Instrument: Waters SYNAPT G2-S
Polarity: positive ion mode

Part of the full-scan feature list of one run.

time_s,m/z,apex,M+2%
766,170.095,1.3e3,-
766,642.526,1.3e3,-
766,497.304,1.1e3,-
766,428.370,1.1e3,-
766,702.532,1.1e3,-
766,395.210,9.2e2,-
767,741.523,4.7e3,-
767,761.459,4.5e3,-
767,686.431,3.8e3,-
767,228.230,3.6e3,-
767,597.223,3.1e3,-
767,661.496,2.8e3,-
767,608.389,2.3e3,-
767,675.518,2.1e3,-
767,756.542,1.9e3,-
767,280.261,1.8e3,-
767,576.293,1.8e3,-
767,693.473,1.6e3,-
767,103.955,1.6e3,-
767,651.372,1.4e3,-
767,111.079,1.3e3,-
768,124.964,5.1e3,-
768,761.449,3.5e3,-
768,565.241,2.8e3,-
768,649.433,2.3e3,-
768,311.193,1.9e3,-
768,505.292,1.8e3,-
768,165.990,1.7e3,-
768,147.116,1.1e3,-
769,451.313,3.3e3,-
769,136.086,2.9e3,-
769,661.492,2.7e3,-
769,721.469,2.6e3,-
769,847.521,1.8e3,-
769,679.430,1.7e3,-
769,705.502,1.7e3,-
769,147.065,1.6e3,-
769,591.377,1.4e3,-
769,947.583,1.3e3,-
769,415.032,1.3e3,-
